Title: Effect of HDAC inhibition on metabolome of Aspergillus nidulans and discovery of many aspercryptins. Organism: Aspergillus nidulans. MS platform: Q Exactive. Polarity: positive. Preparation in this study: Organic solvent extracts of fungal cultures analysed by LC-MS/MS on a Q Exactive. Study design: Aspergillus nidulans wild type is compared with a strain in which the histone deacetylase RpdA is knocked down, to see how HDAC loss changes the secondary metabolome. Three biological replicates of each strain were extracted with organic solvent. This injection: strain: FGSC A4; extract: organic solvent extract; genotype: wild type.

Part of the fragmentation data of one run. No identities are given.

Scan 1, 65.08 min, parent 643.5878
171.014 (100); 391.305 (80); 643.588 (22); 155.019 (22); 407.300 (16); 153.003 (16); 389.290 (4); 137.009 (3); 392.307 (3); 401.165 (2)

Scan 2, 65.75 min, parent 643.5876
171.014 (100); 391.306 (74); 407.301 (23); 153.003 (19); 155.019 (18); 643.586 (18); 389.290 (7); 392.308 (6)

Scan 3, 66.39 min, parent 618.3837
618.383 (100); 547.347 (5); 468.883 (2); 287.814 (2); 479.191 (2); 151.089 (2); 92.913 (2); 140.975 (1); 81.995 (1); 157.065 (1); 93.083 (1); 101.125 (1); 50.897 (1)

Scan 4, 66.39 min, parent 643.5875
171.014 (100); 391.305 (63); 643.586 (19); 153.003 (17); 407.300 (15); 155.019 (14); 392.307 (7); 389.289 (5)

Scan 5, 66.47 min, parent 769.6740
769.674 (100); 229.001 (91); 213.006 (35); 247.012 (24); 214.986 (22); 435.277 (18); 281.105 (17); 197.012 (16); 232.996 (14); 267.090 (12); 292.263 (10); 283.085 (10); 280.263 (10); 198.991 (9); 572.503 (6); 297.100 (5); 230.981 (5); 449.294 (5); 184.073 (5); 571.493 (4); 542.493 (4); 263.238 (3); 66.079 (3); 322.140 (3); 612.806 (3); 723.145 (3); 497.307 (3); 730.999 (3)

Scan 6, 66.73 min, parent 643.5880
171.014 (100); 391.306 (63); 407.300 (17); 643.587 (17); 153.003 (16); 155.019 (12); 389.288 (6); 392.307 (4); 373.297 (2); 172.013 (2); 137.009 (2)

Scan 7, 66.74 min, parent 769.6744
769.674 (100); 229.001 (79); 247.012 (30); 214.986 (22); 572.505 (21); 213.006 (20); 435.278 (16); 280.263 (15); 292.264 (15); 232.996 (14); 449.293 (11); 281.105 (11); 297.100 (9); 197.012 (9); 267.089 (9); 542.494 (8); 283.084 (5); 248.991 (5); 299.079 (4); 310.273 (4); 231.017 (4); 451.272 (3); 526.499 (3); 718.265 (3); 596.197 (3); 93.070 (3); 198.868 (2); 122.967 (2)

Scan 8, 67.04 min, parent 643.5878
171.014 (100); 391.306 (68); 153.003 (21); 407.300 (18); 643.587 (16); 155.019 (16); 389.289 (5); 392.306 (2)

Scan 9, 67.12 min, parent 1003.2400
357.067 (100); 1003.243 (92); 355.070 (68); 361.026 (64); 356.070 (56); 359.028 (52); 299.062 (38); 91.058 (37); 360.029 (35); 358.068 (34); 301.058 (29); 431.086 (22); 300.062 (22); 362.026 (22); 285.009 (18); 167.055 (17); 375.077 (16); 732.560 (16); 359.065 (15); 432.087 (12); 239.095 (11); 223.064 (11); 287.006 (11); 371.102 (10); 429.089 (6); 373.100 (6); 430.089 (6); 372.102 (5)

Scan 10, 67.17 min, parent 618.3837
618.384 (100); 547.346 (3); 311.295 (2); 339.290 (2); 601.562 (2); 169.934 (1); 523.427 (1); 337.939 (1); 124.081 (1); 356.320 (1); 269.305 (1); 78.106 (1); 212.956 (1); 132.905 (1); 404.103 (1); 265.928 (1); 100.076 (1)

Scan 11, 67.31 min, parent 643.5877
171.014 (100); 391.306 (64); 407.301 (17); 155.019 (16); 643.588 (15); 153.003 (13); 392.308 (6); 172.013 (4); 389.290 (4)

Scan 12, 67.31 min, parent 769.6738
769.673 (100); 229.001 (75); 213.006 (29); 247.012 (29); 214.986 (20); 435.277 (18); 281.105 (16); 197.012 (14); 267.090 (13); 232.996 (12); 449.294 (11); 283.084 (10); 297.101 (9); 451.272 (8); 198.991 (6); 299.080 (5); 248.992 (5); 517.393 (5); 184.073 (5); 572.502 (4); 231.017 (3); 230.980 (2); 210.991 (2); 230.002 (2); 339.325 (2); 217.003 (2); 292.264 (2)

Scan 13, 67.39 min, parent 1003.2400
1003.244 (100); 357.067 (52); 355.070 (40); 356.070 (32); 361.025 (32); 359.028 (28); 360.028 (24); 358.068 (20); 299.062 (18); 91.058 (18); 301.058 (15); 300.062 (15); 362.026 (12); 167.055 (11); 285.009 (10); 431.086 (10); 359.062 (9); 223.064 (7); 287.006 (6); 363.023 (6); 375.077 (6); 432.087 (6); 430.089 (6); 286.009 (5); 433.085 (5); 373.079 (5); 73.048 (5); 302.060 (5)

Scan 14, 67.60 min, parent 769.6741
769.673 (100); 229.001 (78); 247.012 (30); 213.006 (24); 214.986 (20); 281.106 (15); 435.278 (15); 197.012 (14); 232.996 (13); 449.292 (11); 267.090 (10); 283.085 (10); 297.100 (8); 451.273 (6); 248.991 (6); 517.393 (6); 184.073 (6); 231.017 (5); 198.991 (5); 299.079 (5); 230.001 (4); 230.981 (4)

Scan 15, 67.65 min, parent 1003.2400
1003.243 (100); 357.067 (33); 355.070 (27); 361.025 (22); 356.070 (21); 359.028 (15); 299.062 (14); 358.067 (13); 360.028 (13); 91.058 (12); 301.058 (10); 362.026 (8); 300.062 (7); 359.063 (7); 431.086 (7); 167.055 (7); 285.010 (6); 430.089 (5); 223.064 (4); 363.024 (4); 287.006 (4); 371.101 (4); 375.077 (4); 286.010 (4); 239.095 (3); 374.079 (3); 429.088 (3); 432.086 (3)

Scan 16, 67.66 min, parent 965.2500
299.062 (100); 359.028 (79); 239.095 (47); 91.058 (45); 167.055 (44); 360.029 (37); 355.070 (36); 300.062 (31); 225.043 (28); 361.026 (21); 356.071 (19); 301.058 (15); 415.036 (15); 149.045 (14); 285.009 (14); 221.084 (14); 73.048 (12); 344.976 (12); 240.096 (11); 429.089 (11); 281.051 (10); 416.037 (9); 357.067 (8); 417.034 (7); 341.018 (6); 430.089 (6); 226.042 (6); 345.977 (6)

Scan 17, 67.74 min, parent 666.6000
171.014 (100); 391.306 (50); 155.019 (17); 153.003 (16); 407.301 (12); 643.588 (11); 359.028 (10); 392.307 (6); 389.290 (4); 91.058 (3); 172.013 (2)

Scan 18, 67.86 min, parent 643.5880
171.014 (100); 391.306 (72); 371.163 (33); 153.003 (22); 643.587 (19); 407.301 (18); 155.019 (15); 439.150 (12); 389.290 (7); 392.308 (5); 372.166 (4); 602.490 (3); 194.030 (3); 440.153 (3); 601.485 (3); 164.107 (3); 137.008 (3)

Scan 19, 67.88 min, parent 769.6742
184.073 (100); 769.674 (19); 229.002 (17); 195.003 (12); 247.012 (6); 213.007 (5); 214.986 (4); 280.263 (4); 572.504 (3); 281.106 (3); 146.982 (3); 600.507 (3); 601.518 (3); 86.097 (3); 435.278 (2); 292.263 (2); 232.996 (2); 197.012 (2); 81.071 (2); 69.071 (2); 449.293 (2); 283.085 (2); 267.090 (2)

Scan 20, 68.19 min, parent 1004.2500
1004.244 (100); 357.067 (32); 361.026 (23); 358.067 (19); 356.070 (19); 355.069 (18); 359.029 (13); 91.058 (13); 301.058 (12); 360.028 (11); 359.063 (10); 362.026 (9); 299.062 (8); 432.087 (7); 363.023 (6); 300.062 (6); 285.009 (6); 431.086 (6); 167.055 (6); 430.090 (5); 223.064 (4); 302.060 (3); 373.099 (2); 184.073 (2); 405.084 (2); 375.079 (2); 73.048 (2); 342.019 (2)

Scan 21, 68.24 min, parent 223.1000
149.023 (100); 200.972 (78); 177.055 (58); 158.972 (34); 140.962 (24); 155.975 (21); 159.969 (19); 156.983 (18); 141.959 (16); 177.956 (14); 174.993 (14); 182.962 (7); 112.967 (5); 113.964 (4); 137.964 (4); 130.977 (4); 198.978 (3); 193.004 (3); 150.027 (3); 159.946 (3); 131.974 (2); 178.058 (2)

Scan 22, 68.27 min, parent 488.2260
419.177 (100); 401.167 (27); 437.188 (14); 442.193 (11); 365.145 (8); 383.155 (4); 420.180 (4); 424.182 (2); 326.029 (2)

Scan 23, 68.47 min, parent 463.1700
185.115 (100); 440.155 (90); 299.062 (88); 223.064 (77); 435.150 (52); 417.139 (45); 359.028 (32); 355.070 (27); 458.165 (25); 167.055 (20); 439.843 (19); 91.058 (15); 225.043 (14); 360.028 (13); 301.141 (13); 357.208 (11); 149.045 (9); 422.141 (9); 429.088 (8); 232.928 (8); 397.112 (7); 399.130 (6); 300.063 (6); 434.153 (6); 285.009 (6); 281.051 (6); 377.320 (5); 430.089 (5)

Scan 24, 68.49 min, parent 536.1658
299.062 (100); 167.055 (24); 415.036 (23); 359.028 (13); 281.051 (12); 344.976 (9); 149.045 (9); 239.095 (9); 223.064 (7); 91.058 (5); 300.061 (5); 355.070 (4); 416.037 (3); 221.084 (3); 167.034 (2); 503.109 (2)

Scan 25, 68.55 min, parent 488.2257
419.177 (100); 401.167 (31); 437.188 (16); 442.193 (10); 365.145 (7); 383.155 (5); 420.181 (5); 424.183 (3)

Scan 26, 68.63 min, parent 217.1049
217.105 (100); 177.007 (58); 176.972 (52); 149.012 (27); 194.982 (15); 195.018 (10); 167.023 (7); 131.002 (6); 111.117 (5); 128.951 (4); 173.081 (3); 69.071 (2); 175.977 (2); 146.961 (2); 174.976 (2); 155.070 (2); 114.972 (2); 153.937 (2); 129.070 (2); 151.941 (1); 157.966 (1); 147.080 (1)

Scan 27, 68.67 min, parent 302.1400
237.908 (100); 255.919 (20); 302.144 (16); 219.898 (10); 261.099 (9); 232.964 (4); 245.078 (4); 224.898 (4); 255.881 (4); 279.919 (4); 238.039 (3); 260.924 (3); 206.888 (3); 278.874 (3); 250.975 (3); 251.924 (3); 233.106 (3); 251.885 (2); 238.909 (2)

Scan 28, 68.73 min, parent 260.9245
237.908 (100); 219.054 (46); 255.919 (18); 191.059 (16); 219.898 (12); 197.012 (10); 194.011 (7); 149.023 (7); 237.065 (6); 233.106 (5); 119.086 (4); 215.023 (4); 220.058 (4); 143.107 (4); 238.001 (3); 209.070 (3); 219.031 (3); 220.028 (3); 155.975 (3); 176.000 (3); 89.060 (3); 260.924 (3); 149.012 (2); 172.952 (2); 219.990 (2); 204.138 (2); 107.070 (2); 232.965 (2)

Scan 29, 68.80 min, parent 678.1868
299.258 (100); 323.909 (45); 305.899 (43); 361.925 (42); 537.488 (20); 379.936 (14); 306.907 (11); 184.073 (10); 319.914 (10); 586.137 (8); 362.932 (7); 300.262 (6); 324.917 (6); 530.112 (5); 348.918 (2); 548.122 (2)

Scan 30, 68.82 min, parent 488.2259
419.177 (100); 401.167 (25); 437.188 (22); 442.194 (10); 365.145 (8); 420.181 (7); 383.155 (3)

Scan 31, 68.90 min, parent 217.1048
217.105 (100); 177.007 (78); 176.972 (50); 149.012 (37); 194.983 (15); 195.018 (14); 167.023 (9); 131.002 (8); 111.117 (7); 128.951 (5); 173.081 (5); 175.977 (4); 69.071 (4); 146.961 (3); 129.070 (3); 155.070 (3); 114.972 (3); 153.937 (2); 157.966 (2); 174.977 (2); 111.044 (2); 95.086 (2)

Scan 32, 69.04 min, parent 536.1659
299.062 (100); 167.055 (25); 415.036 (25); 359.028 (15); 344.976 (11); 281.051 (10); 239.095 (9); 149.045 (7); 223.063 (6); 91.058 (6); 300.063 (6); 221.084 (3); 433.048 (3); 416.037 (2); 503.109 (2)

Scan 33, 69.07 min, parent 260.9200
237.908 (100); 219.054 (39); 255.919 (17); 191.059 (16); 197.012 (14); 219.898 (13); 194.011 (6); 233.106 (6); 149.024 (6); 219.031 (5); 237.064 (5); 215.023 (5); 143.107 (4); 209.069 (4); 149.012 (4); 220.028 (3); 119.086 (3); 89.060 (3); 220.058 (3); 176.000 (3); 84.960 (2); 238.040 (2); 232.964 (2); 220.907 (2); 238.002 (2); 107.071 (2); 219.991 (2); 71.086 (2)

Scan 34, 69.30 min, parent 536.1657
299.061 (100); 415.036 (25); 167.055 (25); 281.050 (13); 359.028 (12); 149.045 (10); 239.095 (9); 344.976 (8); 223.063 (7); 91.058 (5); 300.061 (5); 221.084 (3); 355.069 (3); 503.107 (3); 416.037 (2)

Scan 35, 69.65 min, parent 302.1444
237.908 (100); 302.144 (54); 255.919 (21); 245.078 (12); 256.882 (11); 261.098 (11); 219.898 (10); 166.980 (7); 224.898 (6); 261.111 (5); 260.968 (5); 278.872 (5); 278.889 (4); 250.894 (4); 255.881 (4); 279.919 (4); 232.039 (4); 206.888 (4); 262.050 (3); 233.106 (3); 251.885 (3); 84.960 (3); 173.133 (3); 232.965 (3); 250.975 (3); 238.872 (3); 297.065 (3); 113.964 (3)
